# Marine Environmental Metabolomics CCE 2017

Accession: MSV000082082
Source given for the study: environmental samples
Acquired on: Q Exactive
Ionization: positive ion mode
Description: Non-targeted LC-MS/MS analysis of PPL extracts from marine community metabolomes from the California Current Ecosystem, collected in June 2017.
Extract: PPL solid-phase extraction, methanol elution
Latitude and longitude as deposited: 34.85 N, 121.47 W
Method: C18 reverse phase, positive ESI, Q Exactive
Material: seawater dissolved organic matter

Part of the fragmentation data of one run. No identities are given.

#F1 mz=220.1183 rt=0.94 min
188.0919:64 170.0813:77 146.0813:29 129.0547:42 128.0707:100 111.0441:100 110.0601:27 86.0602:21 85.0286:98 83.0493:35

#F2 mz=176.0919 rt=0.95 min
176.0921:10 159.0654:10 158.0815:10 144.1021:18 144.0657:48 125.0026:33 116.0707:77 106.9921:13 97.0077:10 84.0446:100

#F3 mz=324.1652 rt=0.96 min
306.1520:7 292.1387:100 274.1286:28 190.1079:7 146.0813:29 130.0865:44 116.0707:23 98.0603:11 87.0443:10 84.0446:6

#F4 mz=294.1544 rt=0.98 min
262.1285:100 244.1180:47 226.1079:13 148.0969:39 134.0813:12 129.0547:13 128.0708:22 116.0704:13 111.0442:18 85.0285:12

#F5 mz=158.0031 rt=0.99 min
125.0027:100 106.9921:36 97.0077:43 78.9973:6

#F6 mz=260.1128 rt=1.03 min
260.1098:100 224.0914:15 214.1076:43 200.0923:12 182.0816:17 164.0707:9 160.0971:12 154.0866:15 152.0708:30 122.0602:9

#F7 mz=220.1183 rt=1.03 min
188.0920:69 170.0814:93 146.0813:31 128.0707:100 126.0551:42 111.0442:84 110.0602:40 85.0286:61 84.0446:32 83.0493:39

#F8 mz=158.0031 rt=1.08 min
125.0027:100 106.9921:36 97.0077:46 78.9973:6

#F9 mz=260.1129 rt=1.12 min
260.1110:100 224.0919:12 214.1077:35 200.0917:9 186.0764:7 182.0813:16 160.0971:12 154.0863:14 152.0709:25 122.0602:8

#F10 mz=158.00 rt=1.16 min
125.0026:100 106.9920:35 97.0077:44 78.9972:6

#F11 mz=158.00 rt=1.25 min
125.0027:100 106.9920:36 97.0077:45 78.9972:7

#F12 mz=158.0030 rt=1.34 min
125.0027:100 106.9921:35 97.0078:44 78.9973:7

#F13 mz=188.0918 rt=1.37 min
188.0919:15 170.0814:12 156.0656:32 146.0813:65 128.0707:100 114.0551:36 111.0441:16 96.0444:14 86.0602:15 84.0446:12

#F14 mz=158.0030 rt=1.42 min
125.0026:100 106.9920:35 97.0077:44 78.9973:5

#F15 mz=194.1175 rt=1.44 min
194.1177:100 176.1066:3 176.0706:2 170.9729:4 142.9785:2 141.9703:2 135.0804:1 135.0442:28 121.0888:3 107.0490:2

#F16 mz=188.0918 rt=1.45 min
188.0919:14 170.0812:11 156.0657:35 146.0813:71 128.0707:100 114.0551:40 111.0442:15 96.0445:13 86.0602:17 84.0446:10

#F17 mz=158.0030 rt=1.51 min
125.0026:100 106.9920:36 97.0077:45 78.9973:6

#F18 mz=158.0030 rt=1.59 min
125.0027:100 106.9921:35 97.0078:45 78.9973:6

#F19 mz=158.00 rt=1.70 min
125.0026:100 106.9920:35 97.0077:43 78.9973:6

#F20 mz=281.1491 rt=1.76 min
281.1501:100 263.1390:28 263.1027:7 245.1287:26 235.1084:3 219.1141:2 217.1228:2 175.1118:2 136.0761:2 123.0795:3

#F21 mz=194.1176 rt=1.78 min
194.1176:100 176.1069:5 176.0707:3 170.9736:2 166.0865:5 148.1116:2 148.0756:1 147.1171:3 135.0441:33 107.0493:2

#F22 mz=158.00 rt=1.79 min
125.0026:100 106.9920:38 97.0077:46 78.9973:7

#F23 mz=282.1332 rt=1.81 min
282.1339:100 264.1234:5 240.1236:5 236.1284:28 224.0922:10 194.1174:11 191.1069:5 178.0861:12 151.0755:7 149.0961:7

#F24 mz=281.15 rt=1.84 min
281.1500:100 264.1238:2 263.1388:22 263.1024:5 245.1288:21 235.1081:3 219.1127:3 123.0795:5 122.0712:2 119.0854:2

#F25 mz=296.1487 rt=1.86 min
296.1494:100 278.1755:4 278.1400:4 278.1036:5 238.1070:10 236.1278:8 194.1179:4 178.0860:7 151.0757:4 88.0394:20

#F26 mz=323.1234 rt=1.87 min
323.1240:100 306.0978:5 305.1479:8 305.1124:31 287.1008:8 277.1180:10 261.1231:9 259.1063:6 243.1116:5 110.0601:4

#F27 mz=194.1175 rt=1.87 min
194.1177:100 176.1068:6 176.0705:3 170.9731:2 166.0865:4 148.1122:2 148.0755:2 147.1169:4 135.0441:37 107.0492:3

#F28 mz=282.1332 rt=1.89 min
282.1338:100 240.1232:7 236.1282:30 224.0922:13 222.1129:4 194.1176:11 191.1067:7 178.0864:16 151.0755:9 149.0960:7

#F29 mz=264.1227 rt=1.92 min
264.1233:100 246.1118:26 232.1185:4 228.1022:3 218.1173:6 204.1024:2 196.0972:4 160.1120:2 128.0706:3 126.0547:3

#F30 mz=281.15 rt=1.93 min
281.1499:100 264.1246:2 264.0868:2 263.1389:23 263.1031:5 245.1287:26 237.1232:2 221.0953:3 136.0757:2 123.0794:3

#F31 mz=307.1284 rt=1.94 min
307.1290:100 290.1029:4 289.1525:6 289.1182:37 263.1393:6 261.1242:7 245.1291:8 243.1129:3 229.0969:4 85.0287:3

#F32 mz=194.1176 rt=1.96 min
194.1177:100 176.1070:9 176.0705:4 170.9739:2 166.0865:9 162.0553:2 148.1122:2 147.1170:9 135.0441:37 107.0492:3

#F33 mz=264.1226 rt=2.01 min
264.1236:100 246.1499:2 246.1124:28 232.1182:3 228.1020:4 218.1179:9 214.1070:4 204.1024:3 196.0974:3 128.0709:3

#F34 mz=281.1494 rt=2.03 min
281.1494:100 264.1230:2 263.1388:22 263.1029:4 245.1288:27 237.1231:1 235.1067:1 221.0943:2 162.0409:2 136.0616:1

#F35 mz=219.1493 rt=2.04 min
219.1496:88 176.0822:3 160.0760:100 132.0810:7 132.0444:4

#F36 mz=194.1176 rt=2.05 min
194.1180:100 176.1072:14 176.0708:4 166.0863:2 162.0915:2 148.1123:3 148.0757:2 135.0442:36 107.0494:3 100.1121:2

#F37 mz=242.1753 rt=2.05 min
242.1752:100 224.1649:28 224.1293:2 224.0924:2 210.1125:3 196.1333:2 182.1178:2 164.1070:3 150.0912:4 96.0809:3

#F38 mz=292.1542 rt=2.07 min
292.1551:100 275.1394:1 274.1443:15 274.1125:3 256.1339:2 246.1497:2 246.1144:3 228.1388:3 110.0965:3 96.0809:5

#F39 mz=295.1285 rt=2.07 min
295.1292:100 277.1180:31 277.0815:5 263.1032:8 259.1070:7 249.1265:8 233.1292:7 231.1131:4 217.0985:4 206.1176:5

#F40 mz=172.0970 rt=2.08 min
172.0972:100 154.0865:32 148.9773:27 130.9666:11 113.0598:57 112.0759:14 110.0602:10 98.0602:8 96.0445:72 85.0650:12

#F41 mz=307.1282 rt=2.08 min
307.1298:100 290.1035:4 289.1529:3 289.1180:19 263.1387:7 261.1231:6 245.1295:6 214.1073:10 124.0762:3 116.0709:10

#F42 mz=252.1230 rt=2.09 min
252.1236:61 235.1097:5 234.1128:100 234.0786:6 216.1025:4 206.1183:4 206.0814:8 192.1013:6 178.0862:9 162.0909:5

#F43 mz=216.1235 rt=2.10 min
216.1226:100 198.0764:16 184.0970:11 156.1023:20 148.0971:13 140.0708:29 125.0598:13 124.0759:12 113.0600:16 98.0602:45

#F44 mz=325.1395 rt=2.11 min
325.1402:100 308.1141:7 307.1288:39 307.0904:10 293.1131:9 289.1162:8 279.1334:10 275.1024:5 262.1067:5 261.1218:6

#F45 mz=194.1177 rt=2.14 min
194.1182:100 176.1072:17 176.0710:3 170.9732:2 166.0858:2 162.0916:4 148.1124:4 135.0442:38 134.0963:2 107.0493:3

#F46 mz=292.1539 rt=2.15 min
292.1550:100 275.1392:2 274.1444:14 274.1088:4 264.1233:2 256.1342:1 206.0816:2 162.0917:2 122.0605:2 96.0809:4

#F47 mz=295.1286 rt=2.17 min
295.1290:100 278.0999:6 277.1516:5 277.1183:32 277.0799:4 263.1028:10 259.1074:5 249.1226:7 233.1297:6 232.0970:4

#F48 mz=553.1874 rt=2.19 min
553.1901:100 535.1755:40 287.1117:45 199.0602:36 189.0501:40 181.0499:35 131.0855:36 105.0701:48 97.0286:30 81.0337:37

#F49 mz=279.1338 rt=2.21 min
279.1350:100 262.1073:11 261.1234:18 261.0876:4 244.0970:3 235.1454:3 234.1128:4 233.1315:3 216.1023:7 170.0815:3

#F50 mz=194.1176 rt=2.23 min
194.1174:100 176.1071:22 176.0709:3 166.0858:2 162.0915:5 148.1125:5 135.0442:36 134.0962:2 124.0507:7 107.0493:2

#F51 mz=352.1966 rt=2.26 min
334.1836:14 334.1352:24 320.1706:49 174.1128:58 160.0972:100 144.1021:25 98.0602:20 97.0649:15 88.0758:32 85.0286:24

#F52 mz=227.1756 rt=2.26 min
227.1759:100 209.1653:22 195.1131:1 163.0753:1 115.0754:1 114.0915:13 113.1076:4 97.0651:2 96.0809:20 79.0544:2

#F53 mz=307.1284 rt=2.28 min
307.1295:100 289.1532:6 289.1181:22 275.1026:7 271.1096:5 263.1394:5 261.1259:6 258.1135:7 247.1080:4 245.1294:7

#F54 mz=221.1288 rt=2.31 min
221.1289:100 203.1182:48 193.1338:3 193.0614:2 188.0950:2 175.1235:19 164.0946:2 160.0999:2 146.0841:8 143.0341:2

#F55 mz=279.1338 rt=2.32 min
279.1347:100 262.1068:3 261.1235:19 261.0869:4 247.1081:4 235.1439:3 233.1312:3 229.0975:2 219.1143:3 159.0841:3

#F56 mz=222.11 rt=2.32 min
222.1129:100 204.1213:12 204.1025:84 178.1225:3 176.1072:67 161.0837:6 148.0759:4 147.0681:13 136.0762:3 91.0545:3

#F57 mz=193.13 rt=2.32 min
193.1337:100 176.1071:1 176.0710:3 175.0872:1 166.0612:2 165.0662:2 152.0950:2 151.0869:1 147.0811:1 140.0822:1

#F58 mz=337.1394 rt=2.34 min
337.1399:100 320.1122:8 319.1292:33 319.0906:7 305.1132:6 301.1146:7 293.1496:6 291.1337:9 275.1401:6 273.1201:7

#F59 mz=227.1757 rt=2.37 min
227.1758:100 209.1653:23 181.0864:2 167.0703:2 138.0915:1 135.0805:2 114.0915:13 113.1074:3 96.0809:18 79.0546:2

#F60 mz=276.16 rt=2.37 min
276.1596:100 258.1495:3 258.1188:1 258.0768:1 230.1548:1 216.1029:1 158.0608:1 150.0916:2 136.0757:2 84.0811:1

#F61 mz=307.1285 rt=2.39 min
307.1292:100 289.1179:25 289.0809:5 275.1027:6 271.1078:9 263.1405:4 261.1225:6 247.1080:5 245.1297:10 84.0809:5

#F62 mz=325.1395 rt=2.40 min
325.1399:100 308.1129:10 307.1281:42 307.0890:8 293.1134:11 289.1188:15 279.1338:18 265.1184:7 262.1057:7 261.1214:8

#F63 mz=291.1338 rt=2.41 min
291.1345:100 274.1086:2 273.1233:16 273.0874:4 247.1445:3 246.1125:2 245.1286:4 229.1352:3 191.0820:3 138.0551:2

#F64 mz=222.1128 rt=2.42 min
222.1129:92 204.1023:100 176.1073:77 161.0840:10 148.0758:4 147.0680:16

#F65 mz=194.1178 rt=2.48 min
194.1182:100 181.0732:4 176.1069:6 176.0705:6 166.0864:3 162.0916:20 136.0757:2 135.0442:30 134.0965:5 107.0494:2

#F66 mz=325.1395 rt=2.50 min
325.1403:100 308.1107:10 307.1286:47 293.1604:7 293.1131:8 289.1182:13 279.1329:12 262.1080:8 261.1214:9 122.0713:7

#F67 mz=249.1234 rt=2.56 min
249.1237:100 231.1487:2 231.1136:16 231.0795:4 217.0979:2 204.1027:2 203.1199:3 189.1031:3 187.0867:2 127.0754:4

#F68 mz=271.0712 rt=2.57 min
271.0715:100 254.1034:2 253.0627:2 235.0971:2 179.0708:2 151.0755:2 137.0602:2 111.0442:2 109.0650:2 83.0494:2

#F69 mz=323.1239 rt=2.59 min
323.1234:100 305.1494:14 305.1125:37 291.1331:6 291.0975:17 287.1032:21 277.1174:12 273.0866:8 263.1026:9 166.0863:6

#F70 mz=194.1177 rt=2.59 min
194.1180:100 176.1069:7 176.0700:2 162.0917:7 161.1289:3 144.1021:3 136.0756:3 135.0442:31 86.0966:7 84.0810:3

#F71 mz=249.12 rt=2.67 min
249.1239:100 232.0972:5 231.1133:100 216.0900:7 203.1197:9 188.0935:3 160.0757:3

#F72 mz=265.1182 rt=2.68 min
265.1190:100 248.0918:17 247.1446:12 247.1081:80 230.0812:4 229.0977:56 221.1289:16 219.1165:4 203.1189:4 201.1039:3

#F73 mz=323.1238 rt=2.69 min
323.1239:100 305.1487:8 305.1128:34 291.0977:20 287.1028:29 277.1169:7 273.0875:10 259.1059:4 255.0766:5 101.0600:4

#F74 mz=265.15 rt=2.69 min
248.0917:18 247.1452:12 247.1081:100 234.0760:4 233.0934:4 230.0811:4 229.0976:63 221.1290:22 219.1165:6 203.1190:6

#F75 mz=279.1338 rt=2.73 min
279.1355:100 262.1431:5 262.1074:6 261.1595:4 261.1240:27 247.1074:7 233.1316:5 216.1027:5 202.1242:3 122.0602:3

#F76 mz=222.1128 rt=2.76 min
222.1129:100 204.1389:3 204.1023:49 190.0866:7 176.1072:19 176.0706:3 163.0754:5 162.0911:4 161.0837:9 105.0700:8

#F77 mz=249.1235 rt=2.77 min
249.1238:65 231.1133:100 216.0897:7 203.1189:6 188.0940:4

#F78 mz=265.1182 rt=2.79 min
265.1188:100 248.0921:7 247.1443:12 247.1082:60 237.1238:7 233.0928:4 229.0978:34 219.1147:7 203.1185:4 175.0875:4

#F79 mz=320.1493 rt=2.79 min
320.1499:100 302.1422:3 302.1139:7 276.1593:10 258.1490:23 240.1385:4 230.1543:60 202.1590:4 202.1228:7 96.0810:3

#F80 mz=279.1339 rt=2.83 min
279.1347:100 262.1074:4 261.1243:26 247.1082:8 233.1322:6 229.0980:4 219.1165:3 201.1031:3 190.1228:3 124.0758:4

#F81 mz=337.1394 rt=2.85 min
337.1395:100 319.1651:5 319.1283:15 305.1138:14 291.1321:5 277.1182:4 275.1394:7 261.1238:7 247.1448:6 161.1078:4

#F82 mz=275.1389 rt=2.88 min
275.1398:100 257.1286:95 257.0958:5 242.1055:4 229.1371:10 176.0924:15 174.0919:5 144.0659:6 116.0708:4 84.0446:3

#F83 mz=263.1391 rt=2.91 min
263.1395:100 245.1291:25 245.0955:3 245.0571:7 231.1133:7 231.0777:2 217.1369:3 213.1023:2 203.1194:2 203.0815:2

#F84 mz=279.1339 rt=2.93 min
279.1346:100 262.1066:5 261.1617:3 261.1234:24 261.0543:4 247.1080:10 235.1445:3 233.1311:6 219.1146:6 177.1031:6

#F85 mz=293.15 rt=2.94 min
293.1502:100 276.1235:3 275.1391:24 275.1033:7 261.1235:7 247.1463:4 243.1135:4 231.1147:4 215.1200:4 136.0760:4

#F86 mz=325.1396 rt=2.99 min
325.1390:100 308.1126:21 307.1664:18 307.1280:52 280.1170:19 279.1326:19 278.1389:28 262.1076:21 153.1025:39 136.0759:63

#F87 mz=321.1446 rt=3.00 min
321.1450:100 304.1183:2 303.1334:21 303.0957:4 289.1183:8 277.1549:3 275.1377:4 261.1229:4 259.1447:5 245.1295:2

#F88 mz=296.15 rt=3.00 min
296.1497:100 278.1398:9 278.1036:8 250.1441:31 238.1077:10 208.1335:12 192.1020:10 191.1068:9 165.0914:16 149.0964:15

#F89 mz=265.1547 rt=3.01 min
265.1551:100 247.1445:72 247.1096:7 233.0928:2 219.1501:20

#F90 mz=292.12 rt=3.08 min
292.1188:100 275.1407:6 274.1807:6 274.1443:10 274.1070:82 246.1124:26 242.0801:9 231.0891:10 214.0865:17 186.0915:7

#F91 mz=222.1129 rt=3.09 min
222.1128:100 205.0973:3 204.1361:7 204.1023:78 204.0655:3 194.1178:4 190.0864:8 176.1069:16 162.0913:7 161.0839:5

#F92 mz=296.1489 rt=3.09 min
296.1493:100 278.1026:5 250.1441:28 238.1078:11 208.1335:12 192.1022:11 191.1068:9 165.0913:17 149.0965:15 132.0809:6

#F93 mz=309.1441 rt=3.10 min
309.1445:100 292.1182:11 291.1335:39 291.0965:11 277.1187:10 273.1226:8 265.1548:10 263.1379:10 246.1122:8 180.1021:8

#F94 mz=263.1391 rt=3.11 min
263.1399:100 245.1290:37 245.0947:2 231.1132:11 217.1356:5 203.1200:3 201.1390:2 120.0810:4 116.0708:4 86.0967:3

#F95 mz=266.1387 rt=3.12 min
266.1393:100 248.1283:49 248.0907:12 234.1125:20 230.1171:7 220.1328:7 220.0978:9 206.1177:7 206.0811:5 204.1023:5

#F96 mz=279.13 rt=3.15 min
261.1237:12 247.1078:20 233.1315:4 203.1183:7 147.0919:100

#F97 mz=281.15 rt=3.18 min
281.1500:100 264.1226:7 263.1390:18 263.1035:7 249.1237:12 249.0892:7 221.1302:5 175.0752:5 147.0919:7 124.0758:5

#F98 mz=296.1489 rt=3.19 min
296.1496:100 278.1028:7 250.1440:26 250.1077:7 208.1335:7 192.1019:11 165.0912:9 160.0759:6 149.0965:8 132.0809:6

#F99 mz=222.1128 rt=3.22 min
222.1133:71 204.1391:5 204.1023:100 194.1175:3 190.0864:7 176.1069:11 176.0711:7 175.0629:6 148.1120:3 147.0685:5

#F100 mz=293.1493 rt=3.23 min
293.1505:100 276.1232:4 275.1391:25 275.1031:6 261.1237:6 248.1279:4 247.1472:3 154.0501:6 136.0759:6 130.0864:12

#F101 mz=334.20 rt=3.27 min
334.2019:100 316.1875:2 316.1574:2 316.1211:3 302.1222:2 292.1548:1 272.1651:2 244.1699:2 228.0661:3 164.1439:4

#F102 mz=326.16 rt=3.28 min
326.1609:100 308.1493:37 308.1131:18 280.1543:100 262.1440:18 262.1082:11 216.1385:11 212.0919:28 166.0863:15 88.0394:14

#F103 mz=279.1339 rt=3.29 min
279.1342:100 262.1078:5 261.1599:5 261.1233:25 248.0919:54 247.1442:5 247.1078:16 230.0814:13 219.1159:5 163.0868:17

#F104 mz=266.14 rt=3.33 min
266.1392:74 248.1283:100 248.0901:8 238.1077:14 234.1127:24 220.0970:8 216.1025:8 206.1173:8 199.0605:9 139.0393:17

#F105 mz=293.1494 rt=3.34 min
293.1501:100 276.1227:5 275.1393:57 264.1234:4 261.1236:8 257.1296:4 247.1448:4 233.1298:6 230.1428:4 229.1348:10

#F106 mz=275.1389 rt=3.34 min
275.1394:60 257.1279:7 257.0925:9 243.1132:100 229.1331:5 215.1190:26 213.1038:4

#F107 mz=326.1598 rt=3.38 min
326.1598:100 308.1486:8 280.1541:100 234.1489:9 216.1385:8 186.0762:7 140.0706:10 95.0856:12 94.0652:10 88.0394:22

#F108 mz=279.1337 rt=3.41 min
279.1339:100 262.1075:7 261.1599:14 261.1234:19 247.1442:35 247.1078:12 234.1121:7 219.1505:7 163.0868:57 154.1590:9

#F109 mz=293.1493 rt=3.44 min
293.1497:100 275.1389:25 275.1024:2 261.1232:12 248.1282:6 247.1461:4 243.1123:2 233.1299:3 217.1338:5 85.0285:2

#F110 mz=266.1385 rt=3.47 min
266.1394:63 248.1280:100 248.0907:11 234.1125:16 234.0772:10 230.1176:25 216.1016:7 206.1175:6 188.1069:7 154.1228:8

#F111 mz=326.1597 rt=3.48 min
326.1602:100 308.1491:15 308.1125:10 280.1541:19 266.1386:51 248.1283:14 220.1335:14 202.1225:12 161.0963:12 88.0394:30

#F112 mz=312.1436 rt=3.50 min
312.1443:100 294.1339:21 294.0972:13 280.1173:22 266.1385:37 262.1072:13 234.1128:11 207.1017:17 206.1173:9 175.0755:18

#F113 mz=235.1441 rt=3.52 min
235.1449:100 218.1180:5 217.1346:23 217.0979:4 203.1181:67 190.1225:5 189.0894:5 175.1241:4 161.0959:4 147.0812:4

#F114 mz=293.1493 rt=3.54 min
293.1499:100 275.1384:24 275.1011:5 261.1236:9 261.0866:4 248.1284:10 247.1471:4 243.1134:3 220.0971:3 190.0862:4

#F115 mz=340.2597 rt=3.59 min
340.2593:86 322.2489:100 322.1295:3 280.1545:11 227.1757:22 226.1917:6 209.1651:56 114.0914:24 113.1074:11 96.0808:25

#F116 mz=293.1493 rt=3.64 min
293.1511:100 276.1230:7 275.1383:16 275.1016:5 261.1236:16 248.1285:8 247.1477:5 233.1319:5 163.0869:9 136.0760:4

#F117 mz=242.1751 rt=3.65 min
242.1752:100 224.0911:3 210.0767:4 196.1698:72 196.0970:4 182.0813:14 180.1750:4 107.0856:4 93.0700:3 85.0887:5

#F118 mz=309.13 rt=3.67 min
292.1166:3 291.1323:9 277.1184:6 263.1373:4 150.0777:100
